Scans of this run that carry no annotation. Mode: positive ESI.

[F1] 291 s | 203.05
{"x": [60.0621, 73.9835, 116.0413, 129.0501, 132.1306, 143.1377, 144.1432, 145.0200, 147.1326, 155.0645, 156.0673, 157.0294, 158.1463, 159.1188, 160.9705, 169.0656, 170.1266, 171.0038, 172.0740, 173.0661, 175.0079, 180.8211, 183.0089, 184.0501, 185.0322, 186.0665, 187.0321, 192.1961], "i": [13, 14, 11, 26, 25, 26, 10, 13, 16, 14, 11, 37, 25, 9, 18, 26, 10, 16, 27, 21, 17, 11, 64, 27, 100, 88, 33, 90]}

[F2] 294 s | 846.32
{"x": [487.1071, 491.1516, 502.2083, 509.1846, 510.2456, 515.2604, 620.1829, 623.2296, 712.3073, 713.0789, 715.2367, 730.2740, 731.2422, 732.1705, 733.2443, 734.2566, 758.3757, 800.3998, 801.4236, 810.4298, 812.3250, 813.4764, 826.1349, 827.2141, 828.2513, 829.3478, 830.3217, 831.3014], "i": [12, 9, 25, 100, 11, 12, 19, 29, 9, 18, 15, 16, 15, 16, 40, 13, 9, 9, 10, 12, 9, 14, 50, 36, 33, 96, 27, 17]}

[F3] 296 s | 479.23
{"x": [167.1719, 169.1866, 181.0973, 183.0516, 234.1028, 246.1249, 247.2135, 261.1454, 262.1274, 263.1925, 286.2269, 297.3043, 302.1974, 306.1979, 310.1684, 312.2366, 314.2376, 327.1595, 358.1363, 370.1454, 418.2513, 446.1884, 447.2585, 450.2946, 459.1373, 460.1847, 461.1811, 462.1595], "i": [39, 18, 26, 23, 18, 18, 16, 17, 23, 17, 18, 19, 25, 21, 21, 16, 17, 17, 41, 29, 19, 27, 26, 21, 32, 100, 41, 33]}

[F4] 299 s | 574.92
{"x": [369.2464, 395.2746, 403.0565, 409.2262, 441.2074, 443.2558, 458.2335, 459.3773, 460.2986, 461.3311, 483.3237, 484.3589, 515.2990, 517.3829, 527.0976, 528.0878, 529.0906, 530.0961, 531.2294, 541.3387, 542.3033, 543.3213, 544.4766, 554.3784, 555.2600, 556.2509, 557.2689, 558.2417], "i": [32, 54, 19, 17, 16, 17, 24, 21, 26, 16, 27, 25, 21, 18, 56, 30, 27, 21, 18, 20, 25, 18, 19, 29, 87, 100, 95, 75]}

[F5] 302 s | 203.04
{"x": [74.1049, 90.0424, 113.0403, 128.9601, 132.0813, 142.9924, 144.1879, 145.0940, 147.1069, 155.0082, 155.9005, 156.9870, 158.1481, 161.0456, 168.9727, 170.0644, 170.9665, 172.0747, 173.0876, 175.0135, 183.0856, 185.0578, 186.0506, 187.0991, 192.0482, 192.9134, 193.7954, 194.7942], "i": [14, 10, 10, 32, 30, 23, 12, 14, 11, 16, 10, 34, 22, 18, 30, 27, 20, 22, 16, 14, 55, 100, 87, 50, 53, 46, 50, 21]}

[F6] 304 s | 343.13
{"x": [116.1205, 162.0482, 163.0014, 195.1352, 210.1244, 211.1061, 212.2564, 213.0931, 227.1866, 228.1350, 229.0983, 263.1446, 272.2218, 281.1477, 282.1895, 283.2231, 295.1290, 296.0862, 297.0914, 299.1643, 311.1761, 312.9401, 321.3315, 323.0797, 324.1388, 325.1245, 326.2279, 327.2387], "i": [5, 6, 6, 7, 9, 7, 5, 13, 5, 6, 9, 13, 7, 12, 5, 8, 8, 6, 5, 6, 6, 16, 5, 20, 30, 49, 100, 46]}

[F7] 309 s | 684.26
{"x": [454.1448, 486.1758, 486.8873, 553.2153, 567.3820, 568.2952, 569.2180, 570.3597, 583.2983, 585.3723, 592.1725, 593.2814, 594.2266, 596.1798, 621.2196, 638.4509, 639.2164, 648.8113, 650.2744, 651.3146, 652.3519, 653.4463, 656.5212, 664.3088, 665.3171, 666.3271, 667.3217, 668.3851], "i": [16, 9, 34, 10, 15, 18, 10, 15, 16, 23, 10, 13, 10, 14, 9, 15, 76, 67, 82, 100, 32, 10, 11, 40, 48, 42, 33, 9]}

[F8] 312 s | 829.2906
{"x": [324.9404, 486.1475, 486.7996, 648.7434, 666.8060], "i": [27, 12, 62, 100, 15]}

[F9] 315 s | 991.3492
{"x": [325.0926, 485.9996, 486.8903, 648.1445, 648.8148, 666.9063, 733.2606, 810.2238, 810.8884, 828.8116], "i": [18, 6, 39, 12, 57, 9, 5, 21, 100, 29]}

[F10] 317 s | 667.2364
{"x": [324.9381, 486.0045, 486.8309, 504.8467, 633.3091, 634.3436, 635.3330, 647.2631, 648.2056, 649.2115, 650.2881, 651.2480], "i": [37, 23, 100, 6, 12, 7, 10, 7, 9, 13, 8, 4]}

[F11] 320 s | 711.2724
{"x": [365.1634, 405.2756, 451.1129, 467.0394, 469.1511, 561.1501, 579.0900, 580.1376, 597.0477, 651.2994, 675.1840, 676.2040, 677.3440, 691.2633, 692.5651, 693.2430, 694.2238], "i": [6, 8, 13, 10, 9, 6, 48, 6, 5, 9, 100, 16, 6, 6, 8, 74, 16]}

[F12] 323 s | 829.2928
{"x": [324.9792, 485.9692, 486.7854, 648.0160, 648.7960, 666.7936, 810.2682], "i": [32, 11, 73, 12, 100, 21, 4]}

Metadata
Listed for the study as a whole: Streptomyces cattleya RLe1, Streptomyces mobaraensis RLe3, Streptomyces albospinus RLe7, Kitsatospora nipponensis RLe10
MS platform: Thermo Finnigan LTQ-FT-ICR
Treatment: monoculture (no partner)
Medium: ISP-2 agar
Extract: acetonitrile:methanol 1:1
Dataset: Lychnophora Endophytes Coculture 01
MassIVE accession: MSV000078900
